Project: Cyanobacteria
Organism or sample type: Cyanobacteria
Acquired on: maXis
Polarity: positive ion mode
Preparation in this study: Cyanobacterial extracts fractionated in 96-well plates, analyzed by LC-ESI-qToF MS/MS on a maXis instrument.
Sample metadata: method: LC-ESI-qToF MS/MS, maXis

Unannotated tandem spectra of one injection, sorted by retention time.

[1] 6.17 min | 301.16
strong (>30%): 301.14
medium (5-30%): 223.11
weak (<5%): 100.67 101.91 136.05 145.06 168.89 202.09 240.99 246.92 253.20 258.28 262.03 262.87 265.57 267.21 275.57 299.19

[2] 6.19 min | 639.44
strong (>30%): 639.41
medium (5-30%): 115.07 209.15 243.12 288.91 308.37 313.17 338.31 358.26 361.20 363.22 390.89 458.75 534.34 553.30 635.47 637.27 639.64

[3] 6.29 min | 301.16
strong (>30%): 301.14
medium (5-30%): 102.47 141.06 145.07 191.09 192.04 209.09 215.15 223.12 235.15 243.98 248.89 263.18 265.89 274.88 279.92 282.25 299.21

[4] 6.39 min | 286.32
strong (>30%): 286.31
medium (5-30%): 158.90 167.14 204.01 207.13 210.92 237.90 238.94 245.42 257.10 261.89 267.25 270.92 277.61 284.15 284.25 284.29 284.33

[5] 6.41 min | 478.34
strong (>30%): 478.32
medium (5-30%): 257.92 435.28 449.28 455.35 476.31
weak (<5%): 185.12 253.30 255.17 301.14 304.19 343.22 362.90 421.67 434.25 438.22 452.27 458.20

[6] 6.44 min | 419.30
strong (>30%): 419.19 419.28
medium (5-30%): 128.03 158.98 164.98 171.06 271.20 273.13 283.13 296.88 307.24 307.93 308.24 331.18 352.90 379.54 389.27 416.71

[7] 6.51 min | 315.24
strong (>30%): 313.21 315.23
medium (5-30%): 97.07 135.05 152.10 187.11 205.45 211.10 217.18 221.03 230.91 232.93 235.14 239.10 268.04 298.31 315.11 315.16

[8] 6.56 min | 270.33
strong (>30%): 270.31
medium (5-30%): 128.95 141.16 158.96 166.07 178.13 190.13 202.93 206.94 210.97 217.19 238.08 239.10 268.27 270.27

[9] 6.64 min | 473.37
strong (>30%): 473.34
medium (5-30%): 133.06 157.10 224.91 245.12 254.04 282.96 299.89 324.13 335.85 357.20 360.88 361.24 370.86 428.19 471.23 471.34 471.62

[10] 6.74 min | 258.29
strong (>30%): 258.28
medium (5-30%): 76.91 102.97 144.53 146.58 149.09 158.09 159.07 167.10 181.54 187.05 188.05 197.19 200.87 214.92 240.27 258.19 258.24

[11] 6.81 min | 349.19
strong (>30%): 349.18
medium (5-30%): 181.12 199.57 270.31 300.91 320.91 347.26 349.27
weak (<5%): 119.09 135.05 152.34 160.14 193.29 194.11 220.94 224.16 233.12 291.17

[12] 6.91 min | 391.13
strong (>30%): 391.11
medium (5-30%): 140.05 143.02 149.03 153.09 168.87 281.20 307.67 327.13 338.61 348.48 350.20 356.84 357.21 378.16 389.23 389.30 391.24

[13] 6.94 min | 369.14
strong (>30%): 369.12
medium (5-30%): 92.06 165.07 166.08 243.06 256.13
weak (<5%): 49.97 164.84 189.03 216.06 261.07 277.18 303.18 341.23 343.44 367.14 369.23 369.40

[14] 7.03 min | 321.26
strong (>30%): 321.24
medium (5-30%): 49.47 95.09 127.54 129.80 135.12 189.03 205.16 208.98 215.10 226.95 269.46 273.97 274.62 296.67 300.91 319.23 321.19

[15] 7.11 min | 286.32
strong (>30%): 286.31
medium (5-30%): 284.33
weak (<5%): 47.23 58.61 97.18 157.68 168.14 175.14 200.29 220.93 222.56 231.89 236.27 250.09 269.22 276.42 284.29 285.93

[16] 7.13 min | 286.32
strong (>30%): 286.31
medium (5-30%): 220.93 284.33
weak (<5%): 61.43 108.17 123.31 150.48 161.48 212.31 230.42 235.10 247.90 253.11 258.39 274.58 284.30 284.72 286.18

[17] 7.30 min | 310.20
strong (>30%): 228.10
medium (5-30%): 174.02 219.87 229.10 261.14 310.13 310.18 310.31
weak (<5%): 129.03 130.71 179.07 187.67 187.87 207.76 221.94 240.58 248.90 258.16

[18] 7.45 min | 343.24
strong (>30%): 343.23
medium (5-30%): 121.03 145.01 153.42 172.06 173.13 180.14 196.12 197.13 199.15 222.15 227.03 260.07 273.90 300.19 301.14 341.25 343.14

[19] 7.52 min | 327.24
strong (>30%): 327.23
medium (5-30%): 97.97 125.79 162.14 173.89 220.95 225.00 236.14 244.08 254.23 262.91 267.91 269.95 285.15 286.30 325.16 325.21 327.13

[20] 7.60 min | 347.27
strong (>30%): 347.25
medium (5-30%): 99.04 139.14 152.95 175.11 196.11 226.95 265.61 267.66 278.89 302.22 319.27 323.90 345.21 345.25 345.29 347.17
weak (<5%): 218.17

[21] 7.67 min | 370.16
strong (>30%): 370.14
medium (5-30%): 110.71 138.06 196.14 221.08 228.09 243.14 271.13 282.91 310.12 319.92 327.23 338.12 339.11 352.36 367.24 368.24 370.23

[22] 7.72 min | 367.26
strong (>30%): 367.24
medium (5-30%): 310.12 325.21 327.23 338.12 365.19
weak (<5%): 154.52 172.12 173.11 253.11 270.88 320.30 324.85 326.22 327.20 342.10 347.51 359.61

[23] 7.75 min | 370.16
strong (>30%): 370.14
medium (5-30%): 310.12 311.12 338.12 339.12
weak (<5%): 178.40 203.07 220.93 280.68 295.10 305.89 308.11 327.23 327.26 356.13 367.24 368.24 370.23

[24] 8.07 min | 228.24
strong (>30%): 228.23
medium (5-30%): 163.94 186.96 210.22
weak (<5%): 51.08 90.07 103.30 116.10 117.93 128.95 145.11 146.81 162.01 164.71 181.95 214.92 218.44 225.08

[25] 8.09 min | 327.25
strong (>30%): 327.23
medium (5-30%): 49.29 179.11 210.11 219.88 285.27 299.06 325.27
weak (<5%): 93.07 161.10 185.98 225.89 237.08 286.30 290.13 301.48 303.30 305.73

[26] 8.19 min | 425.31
strong (>30%): 425.29
medium (5-30%): 134.09 145.10 154.05 174.96 177.16 226.01 234.87 288.93 289.17 302.14 316.17 328.23 384.18 407.34 422.30 423.26 423.76

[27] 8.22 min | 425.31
strong (>30%): 425.29
medium (5-30%): 186.92 196.08 209.21 220.94 249.88 287.01 288.92 288.96 306.20 348.59 349.27 356.17 376.96 379.27 382.20 405.18 423.23

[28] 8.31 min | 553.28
strong (>30%): 553.26
medium (5-30%): 226.95 551.34 553.37
weak (<5%): 138.05 223.39 261.91 311.15 319.16 347.07 360.89 370.84 375.29 418.89 428.10 509.29 544.27 551.37

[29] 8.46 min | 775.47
strong (>30%): 399.21
medium (5-30%): 400.21 401.21
weak (<5%): 116.68 127.22 156.14 180.12 217.13 243.07 399.31 399.75 402.21

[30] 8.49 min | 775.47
strong (>30%): 399.21
medium (5-30%): 400.21 401.21
weak (<5%): 226.95 300.14 402.20 403.20 775.42

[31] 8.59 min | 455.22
strong (>30%): 251.05 340.12
medium (5-30%): 67.34 159.11 177.18 243.14 253.04 288.93 302.10 341.12 350.66 371.88 375.29 413.21 453.26 453.29 455.19 455.28

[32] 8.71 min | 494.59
strong (>30%): 494.57
medium (5-30%): 56.76 158.96 167.08 219.54 220.94 226.95 239.05 288.92 335.15 356.90 457.33 459.38 469.14 494.48

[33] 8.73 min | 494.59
strong (>30%): 494.56
medium (5-30%): 226.95 288.92
weak (<5%): 140.29 180.16 242.29 243.29 244.86 283.16 334.32 356.91 424.27 424.90 445.14 455.97 465.34 491.41 492.55

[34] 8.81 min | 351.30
strong (>30%): 351.29
medium (5-30%): 72.55 95.08 125.13 161.10 199.21 298.10 302.26 303.27 323.24 349.18 349.28
weak (<5%): 142.12 156.99 309.17 310.19 311.15 351.24

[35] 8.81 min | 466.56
strong (>30%): 466.53
medium (5-30%): 286.99 466.33
weak (<5%): 135.05 240.09 242.30 303.16 352.22 353.54 419.24 429.22 442.20 447.34 456.12 459.34

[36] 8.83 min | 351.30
strong (>30%): 351.29
medium (5-30%): 101.03 123.94 143.81 143.89 148.08 233.58 245.31 258.19 303.27 304.27 312.30 318.16 326.51 331.23 331.30 332.22 349.18

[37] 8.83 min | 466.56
strong (>30%): 466.53
medium (5-30%): 97.07 136.06 167.74 194.94 214.26 242.28 299.08 307.15 352.28 356.91 391.31 402.79 466.32 466.44
weak (<5%): 50.36 226.95 303.26

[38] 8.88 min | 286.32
strong (>30%): 284.30 286.31
medium (5-30%): 220.93
weak (<5%): 63.45 72.99 97.10 128.10 131.29 160.89 168.14 179.44 224.35 238.09 242.67 243.88 245.08 255.18 268.30

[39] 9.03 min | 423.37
strong (>30%): 423.34
medium (5-30%): 220.93 288.92 367.30 407.38 421.23 421.29
weak (<5%): 95.09 121.10 203.14 221.05 259.13 296.20 342.04 356.89 357.14 385.35 394.49

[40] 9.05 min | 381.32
strong (>30%): 381.30
medium (5-30%): 105.07 109.10 111.12 115.04 121.10 155.09 157.95 255.18 287.23 315.15 319.27 331.21 343.13 360.26 363.31 379.17 379.31

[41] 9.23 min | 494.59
strong (>30%): 494.57
weak (<5%): 97.10 139.03 150.55 218.92 226.96 231.20 270.32 288.92 322.22 359.28 385.23 409.31 491.31 492.55 494.23 494.31 494.64

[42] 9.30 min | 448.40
strong (>30%): 430.36 448.37
medium (5-30%): 149.77 193.14 206.15 208.14 226.95 250.17 277.24 300.23 306.24 308.24 309.22 310.22 320.25 431.36 445.27 445.79

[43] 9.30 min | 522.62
strong (>30%): 522.60
medium (5-30%): 175.07 184.89 238.91 246.85 283.17 288.92 293.21 315.84 372.17 388.84 411.86 439.14 453.87 457.83 479.35 483.23 520.57

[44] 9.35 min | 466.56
strong (>30%): 466.54
weak (<5%): 135.00 230.98 243.94 257.18 268.90 271.33 291.26 320.81 430.28 430.34 437.29 447.66 465.04 466.27 466.32 466.68 466.82

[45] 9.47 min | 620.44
strong (>30%): 620.41
medium (5-30%): 182.55 259.16 315.90 362.92 414.87 448.39 482.89 483.87 552.43 579.34 583.49 583.84 609.42 617.42 617.94 618.42 620.32

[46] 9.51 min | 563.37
strong (>30%): 563.34
medium (5-30%): 85.79 158.96 226.95 263.12 288.92 294.94 323.10 360.94 364.19 399.21 425.37 430.91 464.25 466.54 475.78 560.31 561.39

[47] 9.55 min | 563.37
strong (>30%): 563.34
medium (5-30%): 362.93 561.38
weak (<5%): 158.97 205.03 220.95 226.95 294.94 355.20 392.20 430.92 466.53 467.33 498.92 507.78 560.39 563.24 563.45

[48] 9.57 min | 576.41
strong (>30%): 576.38
medium (5-30%): 220.93 226.95 371.11 442.88 460.18 573.46 573.91 574.41
weak (<5%): 158.97 241.03 263.11 289.17 343.23 430.23 439.14 545.39 573.40

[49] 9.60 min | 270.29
strong (>30%): 270.28
medium (5-30%): 99.07 109.10 112.11 121.12 135.00 151.64 156.94 158.96 160.14 184.89 186.89 204.00 220.16 233.04 234.79 270.16 270.31

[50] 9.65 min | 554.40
strong (>30%): 554.37
medium (5-30%): 245.12 354.90 357.14 420.88 543.87 551.34 551.90
weak (<5%): 314.75 351.14 359.91 475.30 518.79 531.39 536.99 538.82 539.98 552.40

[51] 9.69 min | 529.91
strong (>30%): 201.01 201.10 229.65 247.12 325.26 331.19 336.71 385.17 395.22 400.90 445.33 467.36 473.30 501.64 521.37 521.87 527.32 527.40

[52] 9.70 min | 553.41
strong (>30%): 553.38
medium (5-30%): 158.97 173.16 220.93 226.95 276.71 291.37 369.29 416.87 417.74 440.86 481.93 505.18 518.85 543.88 550.62 551.34 553.51

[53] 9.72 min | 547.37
strong (>30%): 547.34
medium (5-30%): 149.07 185.13 226.95 309.24 314.19 545.38 547.45
weak (<5%): 119.40 173.15 214.16 247.17 256.27 410.28 465.25 477.19 510.36 544.40

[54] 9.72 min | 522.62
strong (>30%): 522.60
medium (5-30%): 136.07 180.09 184.88 234.74 252.88 262.91 270.32 271.32 274.79 317.90 321.85 382.86 383.18 426.34 459.21 520.58 520.61

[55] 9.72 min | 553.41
strong (>30%): 553.38
medium (5-30%): 236.91 273.18 307.20 312.16 348.88 349.35 352.89 357.16 536.52 539.40 543.40 546.75 551.33 551.39 551.77 551.89 553.32

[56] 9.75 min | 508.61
strong (>30%): 508.58
medium (5-30%): 147.08 158.96 188.11 217.14 254.64 265.16 268.29 289.93 333.66 367.77 371.16 374.90 379.32 463.32 464.32 500.86 506.78

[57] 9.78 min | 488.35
strong (>30%): 488.33
medium (5-30%): 145.10 149.60 155.94 276.15 288.92 343.81 351.70 356.95 364.72 403.31 420.90 421.92 429.15 432.32 467.79 473.36 485.28

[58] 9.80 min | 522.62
strong (>30%): 522.59
medium (5-30%): 96.47 160.98 167.07 186.29 250.17 253.06 268.30 270.31 289.92 404.99 413.27 423.29 451.34 488.34 489.99 518.84 520.29

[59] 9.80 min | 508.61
strong (>30%): 508.58
medium (5-30%): 175.07 203.11 226.96 232.07 271.31 282.32 288.84 308.33 308.89 315.24 329.23 353.24 393.29 401.62 439.16 506.48 506.62

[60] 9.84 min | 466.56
strong (>30%): 466.32 466.53
medium (5-30%): 466.82
weak (<5%): 101.00 106.97 144.08 166.09 206.85 226.95 329.11 329.24 399.00 400.28 423.32 442.37 458.82 463.81 466.26

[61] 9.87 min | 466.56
strong (>30%): 466.32 466.53
medium (5-30%): 466.81
weak (<5%): 90.74 128.95 158.96 182.08 221.21 226.95 240.27 265.96 298.60 330.91 332.95 374.08 397.39 416.88 428.38

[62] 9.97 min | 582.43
strong (>30%): 582.40
medium (5-30%): 173.16 174.94 226.94 330.85 345.91 379.91 381.21 446.89 447.81 449.24 496.10 524.99 556.05 579.66 579.92 580.43 582.32

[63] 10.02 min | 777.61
strong (>30%): 226.95 777.56
medium (5-30%): 195.07 225.07 242.93 294.94 371.16 385.22 413.26 437.07 447.89 578.82 647.51 655.97 713.43 714.45 733.47 774.88

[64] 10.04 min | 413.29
strong (>30%): 413.27
medium (5-30%): 410.47 411.48
weak (<5%): 155.08 163.15 164.32 165.55 177.38 184.06 187.15 194.72 301.14 302.14 311.64 313.33 372.16 395.37 413.15

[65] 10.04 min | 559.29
strong (>30%): 355.11
medium (5-30%): 175.02 182.58 226.95 352.89 356.11 357.11 358.12 371.16 444.18 445.19 446.19 451.36 488.32 495.35 557.38 559.26 559.38

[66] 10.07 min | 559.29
strong (>30%): 355.11 444.19 445.19
medium (5-30%): 175.14 181.29 226.96 239.18 258.06 288.92 356.12 357.11 358.12 362.92 478.19 557.37 559.26 559.39 559.56

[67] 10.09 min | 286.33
strong (>30%): 284.29 286.31
medium (5-30%): 112.12
weak (<5%): 126.66 130.90 158.96 183.00 190.66 219.98 233.90 238.80 243.88 268.88 276.64 283.49 283.91 286.26

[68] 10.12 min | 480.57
strong (>30%): 480.55
medium (5-30%): 182.09 226.96 233.02 256.29 270.31 324.22 352.16 369.80 413.26 414.78 437.51 440.98 441.38 442.31 444.82 458.97 478.94

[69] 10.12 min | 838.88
strong (>30%): 226.95
medium (5-30%): 141.53 158.97 185.20 288.93 293.21 321.14 343.23 360.18 430.92 431.92 461.36 566.88 634.86 702.86 766.67 785.51 836.59

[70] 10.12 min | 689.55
strong (>30%): 687.46 689.51
medium (5-30%): 148.08 149.06 226.95 265.96 329.17 362.91 372.85 375.25 423.42 461.37 466.55 521.89 622.44 658.43 672.43 689.27

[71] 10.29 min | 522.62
strong (>30%): 522.60
medium (5-30%): 165.11 184.89 238.65 252.87 270.32 520.58
weak (<5%): 159.08 268.30 273.25 283.19 288.92 289.10 335.25 430.40 441.20 475.32 520.33

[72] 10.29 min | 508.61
strong (>30%): 508.58
medium (5-30%): 124.95 137.13 154.41 212.09 244.88 256.26 256.31 306.89 322.87 371.16 413.27 423.20 485.26 488.24 492.57 496.59 506.57

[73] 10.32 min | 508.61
strong (>30%): 508.58
medium (5-30%): 158.97 226.95 256.29 306.90 347.27 370.76 372.16 373.20 374.88 389.16 414.79 439.14 460.24 465.17 492.42 505.38 508.43

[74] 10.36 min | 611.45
strong (>30%): 611.42
medium (5-30%): 609.44
weak (<5%): 214.15 226.95 227.06 232.68 272.70 336.92 339.14 362.91 472.91 523.83 540.90 547.86 576.38 576.89 585.72 591.96
